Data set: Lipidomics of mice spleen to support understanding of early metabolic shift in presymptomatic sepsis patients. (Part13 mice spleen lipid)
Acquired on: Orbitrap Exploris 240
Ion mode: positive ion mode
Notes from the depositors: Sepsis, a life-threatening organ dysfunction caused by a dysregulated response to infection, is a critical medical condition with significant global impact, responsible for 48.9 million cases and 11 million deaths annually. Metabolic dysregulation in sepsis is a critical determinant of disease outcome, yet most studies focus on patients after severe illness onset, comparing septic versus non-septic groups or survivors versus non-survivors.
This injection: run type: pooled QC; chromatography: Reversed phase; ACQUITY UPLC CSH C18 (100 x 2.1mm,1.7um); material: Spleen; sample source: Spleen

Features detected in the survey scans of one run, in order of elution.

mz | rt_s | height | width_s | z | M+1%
203.086 | 86 | 6.0e6 | 4 | - | -
226.042 | 86 | 5.5e6 | 4 | - | -
283.030 | 86 | 5.3e6 | 5 | - | -
283.048 | 86 | 5.1e6 | 5 | - | -
322.078 | 86 | 5.1e6 | 4 | 1 | 28
341.108 | 86 | 4.9e6 | 5 | - | -
484.152 | 86 | 4.2e6 | 5 | - | -
227.040 | 86 | 3.7e6 | 5 | - | -
241.074 | 86 | 3.2e6 | 3 | - | -
209.012 | 86 | 1.9e6 | 4 | - | -
623.064 | 86 | 1.6e6 | 5 | - | -
547.083 | 86 | 1.3e6 | 6 | - | -
449.114 | 86 | 6.3e6 | 5 | 1 | 21
375.095 | 86 | 4.7e6 | 5 | - | -
548.301 | 86 | 4.5e6 | 3 | - | -
229.001 | 86 | 3.0e6 | 5 | - | -
462.147 | 86 | 2.9e6 | 4 | - | -
228.022 | 86 | 1.9e6 | 3 | - | -
285.010 | 86 | 1.7e6 | 5 | - | -
495.173 | 86 | 1.6e6 | 6 | - | -
267.036 | 86 | 1.6e6 | 6 | - | -
208.032 | 86 | 1.4e6 | 3 | - | -
249.058 | 86 | 1.2e6 | 5 | - | -
468.390 | 87 | 4.2e6 | 5 | - | -
256.300 | 87 | 2.8e6 | 3 | - | -
359.029 | 87 | 1.8e6 | 5 | - | -
267.000 | 87 | 1.4e6 | 5 | - | -
227.450 | 87 | 1.1e6 | 5 | - | -
424.363 | 88 | 3.4e6 | 3 | 1 | 35
494.172 | 88 | 3.3e6 | 7 | - | -
504.085 | 88 | 1.7e6 | 6 | - | -
487.352 | 89 | 1.2e6 | 3 | - | -
480.309 | 90 | 1.9e6 | 4 | - | -
452.374 | 90 | 1.4e6 | 5 | 1 | 33
846.452 | 90 | 5.7e5 | 3 | 1 | 81
363.310 | 91 | 2.9e6 | 3 | 1 | 23
380.337 | 91 | 2.1e6 | 3 | 1 | 22
464.358 | 91 | 1.2e6 | 3 | 1 | 27
436.400 | 91 | 7.0e5 | 3 | 1 | 26
368.353 | 91 | 6.4e5 | 3 | - | -
505.087 | 92 | 5.1e6 | 5 | 1 | 44
568.155 | 92 | 3.7e6 | 3 | 1 | 45
431.068 | 92 | 1.8e6 | 5 | 1 | 38
561.053 | 92 | 1.4e6 | 4 | 1 | 45
545.078 | 92 | 1.2e6 | 4 | 1 | 37
548.371 | 92 | 1.2e6 | 5 | 1 | 34
582.171 | 92 | 8.6e5 | 4 | 1 | 60
480.344 | 92 | 6.2e5 | 5 | - | -
319.284 | 94 | 2.2e6 | 3 | 1 | 19
412.379 | 94 | 9.9e5 | 4 | 1 | 34
336.311 | 94 | 7.4e5 | 3 | 1 | 18
392.374 | 94 | 5.6e5 | 3 | 1 | 26
373.081 | 94 | 3.6e6 | 4 | 1 | 28
558.134 | 94 | 1.5e6 | 5 | 1 | 47
710.395 | 95 | 5.8e6 | 3 | 1 | 41
637.305 | 95 | 2.8e6 | 3 | 1 | 35
682.364 | 95 | 2.2e6 | 3 | 1 | 42
595.137 | 96 | 1.7e6 | 8 | 1 | 56
482.361 | 96 | 7.9e5 | 5 | 1 | 25
696.380 | 96 | 7.5e5 | 4 | 1 | 49
510.356 | 96 | 7.1e5 | 5 | 1 | 28
438.298 | 98 | 1.9e6 | 4 | 1 | 23
613.147 | 100 | 1.2e6 | 4 | 1 | 61
508.376 | 100 | 1.2e6 | 5 | 1 | 28
532.421 | 101 | 8.2e5 | 4 | 1 | 32
441.321 | 101 | 6.9e5 | 5 | 1 | 26
381.300 | 101 | 5.5e5 | 4 | 1 | 23
504.390 | 101 | 5.1e5 | 5 | 1 | 34
481.314 | 101 | 5.1e5 | 5 | 1 | 28
476.358 | 101 | 4.7e5 | 5 | 1 | 38
464.314 | 102 | 7.7e5 | 5 | 1 | 33
523.097 | 103 | 6.8e6 | 6 | 1 | 47
505.087 | 103 | 6.3e6 | 5 | 1 | 48
540.124 | 103 | 6.0e6 | 3 | 1 | 46
429.089 | 103 | 1.4e6 | 9 | 1 | 38
561.053 | 103 | 9.9e5 | 4 | 1 | 54
545.079 | 103 | 7.5e5 | 6 | 1 | 41
582.171 | 103 | 6.6e5 | 5 | 1 | 50
568.155 | 104 | 2.5e6 | 5 | 1 | 47
345.279 | 104 | 8.8e5 | 5 | 1 | 24
650.439 | 105 | 5.9e5 | 9 | 1 | 37
462.313 | 105 | 9.1e5 | 4 | 1 | 32
355.070 | 107 | 3.6e6 | 7 | 1 | 28
524.371 | 107 | 1.4e6 | 5 | 1 | 26
613.147 | 107 | 1.0e6 | 5 | 1 | 57
482.155 | 107 | 6.5e5 | 7 | - | -
464.410 | 108 | 5.0e5 | 4 | 1 | 29
369.200 | 109 | 1.2e6 | 4 | 1 | 25
382.368 | 110 | 3.8e6 | 4 | 1 | 27
521.118 | 110 | 3.4e6 | 4 | 1 | 49
373.080 | 110 | 1.5e6 | 5 | 1 | 30
556.155 | 110 | 1.5e6 | 5 | 1 | 44
584.187 | 110 | 9.8e5 | 5 | 1 | 54
561.110 | 110 | 5.4e5 | 5 | 1 | 45
300.290 | 111 | 6.5e5 | 3 | 1 | 23
630.174 | 112 | 2.0e6 | 5 | 1 | 54
658.206 | 112 | 9.1e5 | 5 | 1 | 63
672.526 | 112 | 5.5e5 | 4 | 1 | 29
568.155 | 113 | 4.8e6 | 4 | 1 | 48
540.124 | 113 | 5.5e6 | 4 | 1 | 44
505.087 | 113 | 4.0e6 | 5 | 1 | 47
561.053 | 113 | 1.6e6 | 3 | 1 | 42
545.079 | 113 | 1.4e6 | 3 | 1 | 41
582.171 | 113 | 1.2e6 | 4 | 1 | 49
408.293 | 115 | 2.3e6 | 4 | 1 | 25
470.215 | 115 | 1.3e6 | 4 | 1 | 29
628.499 | 115 | 6.2e5 | 4 | 1 | 35
369.384 | 115 | 1.5e6 | 5 | 1 | 27
546.353 | 115 | 5.1e5 | 4 | 1 | 29
427.303 | 116 | 7.8e5 | 4 | 1 | 22
387.311 | 116 | 6.0e5 | 4 | 1 | 24
454.389 | 117 | 2.1e6 | 4 | 1 | 27
314.342 | 117 | 5.0e5 | 3 | - | -
584.474 | 118 | 7.8e5 | 3 | - | -
581.188 | 120 | 2.5e6 | 6 | - | -
298.347 | 120 | 6.9e6 | 5 | - | -
504.108 | 120 | 3.7e6 | 5 | - | -
229.001 | 120 | 2.9e6 | 6 | - | -
227.040 | 120 | 2.3e6 | 5 | - | -
582.237 | 120 | 2.1e6 | 4 | - | -
248.059 | 121 | 6.5e6 | 4 | - | -
268.978 | 121 | 4.8e6 | 4 | - | -
226.042 | 121 | 4.2e6 | 5 | - | -
580.192 | 121 | 2.6e6 | 3 | - | -
503.108 | 122 | 5.7e6 | 5 | - | -
482.324 | 122 | 5.1e6 | 4 | - | -
536.166 | 122 | 5.0e6 | 4 | - | -
207.033 | 122 | 3.1e6 | 5 | - | -
227.451 | 122 | 2.4e6 | 5 | - | -
568.191 | 122 | 4.6e6 | 8 | - | -
267.000 | 122 | 4.3e6 | 5 | - | -
429.088 | 122 | 3.8e6 | 4 | - | -
569.193 | 122 | 3.1e6 | 5 | - | -
250.038 | 122 | 2.6e6 | 5 | - | -
574.432 | 124 | 1.9e6 | 3 | - | -
579.104 | 126 | 2.0e6 | 7 | - | -
270.315 | 126 | 1.2e6 | 3 | - | -
614.143 | 126 | 6.8e6 | 6 | 1 | 55
597.116 | 126 | 4.0e6 | 5 | 1 | 53
523.097 | 126 | 3.0e6 | 5 | 1 | 42
480.157 | 126 | 1.6e6 | 8 | 1 | 40
541.123 | 126 | 1.2e6 | 5 | - | -
642.174 | 127 | 5.8e5 | 4 | - | -
545.080 | 127 | 5.0e5 | 3 | - | -
561.053 | 127 | 4.8e5 | 3 | - | -
452.394 | 128 | 7.8e5 | 4 | - | -
690.141 | 129 | 1.7e6 | 3 | 1 | 63
892.439 | 129 | 9.9e5 | 3 | 1 | 67
388.394 | 129 | 6.9e5 | 48 | 1 | 37
780.190 | 129 | 5.0e5 | 3 | 1 | 69
483.226 | 130 | 7.7e5 | 7 | - | -
431.068 | 130 | 5.9e5 | 9 | - | -
690.533 | 130 | 3.4e6 | 6 | - | -
524.371 | 130 | 8.7e5 | 5 | - | -
415.237 | 131 | 5.2e6 | 5 | 1 | 21
515.396 | 131 | 4.8e6 | 3 | 2 | 60
707.503 | 131 | 3.2e6 | 6 | 1 | 44
713.511 | 131 | 3.2e6 | 3 | 1 | 38
313.274 | 131 | 2.4e6 | 4 | 1 | 20
714.473 | 131 | 1.8e6 | 5 | 1 | 51
735.485 | 131 | 1.6e6 | 3 | 1 | 40
685.520 | 131 | 1.4e6 | 4 | 1 | 27
683.544 | 131 | 1.4e6 | 3 | - | -
669.156 | 131 | 9.6e5 | 5 | 1 | 61
1037.772 | 131 | 9.6e5 | 3 | - | -
762.504 | 131 | 9.4e5 | 3 | 1 | 43
680.535 | 131 | 8.1e5 | 3 | - | -
706.507 | 131 | 7.4e5 | 5 | - | -
798.426 | 131 | 7.2e5 | 5 | 1 | 38
797.475 | 131 | 6.7e5 | 5 | 1 | 54
371.240 | 131 | 6.1e5 | 5 | - | -
729.487 | 131 | 5.6e5 | 3 | 1 | 26
684.530 | 131 | 5.0e5 | 3 | - | -
447.099 | 131 | 6.9e6 | 5 | 1 | 39
685.578 | 131 | 3.3e6 | 5 | - | -
331.284 | 131 | 1.6e6 | 4 | 1 | 22
373.081 | 131 | 1.2e6 | 7 | 1 | 29
712.515 | 131 | 7.4e5 | 4 | - | -
704.585 | 131 | 7.3e5 | 5 | 1 | 42
729.536 | 131 | 5.8e5 | 4 | 1 | 65
399.259 | 131 | 5.6e5 | 6 | 1 | 37
499.189 | 131 | 5.4e5 | 6 | - | -
429.089 | 132 | 2.4e6 | 5 | 1 | 44
241.074 | 132 | 1.0e6 | 4 | - | -
630.173 | 132 | 9.7e5 | 5 | 1 | 59
632.151 | 132 | 7.6e5 | 6 | - | -
633.153 | 132 | 5.3e5 | 6 | - | -
769.472 | 132 | 4.9e5 | 3 | - | -
597.116 | 133 | 4.2e6 | 4 | 1 | 49
617.142 | 133 | 1.3e6 | 4 | 1 | 31
533.280 | 133 | 8.2e5 | 4 | 1 | 36
715.609 | 133 | 5.1e5 | 3 | - | -
408.308 | 134 | 2.5e6 | 3 | 1 | 22
742.637 | 134 | 9.1e5 | 5 | - | -
580.106 | 134 | 8.6e5 | 5 | - | -
250.178 | 134 | 7.9e5 | 4 | - | -
424.282 | 134 | 6.5e5 | 5 | - | -
211.169 | 134 | 6.0e5 | 3 | - | -
267.001 | 134 | 5.0e5 | 5 | - | -
448.185 | 135 | 6.3e6 | 5 | 1 | 37
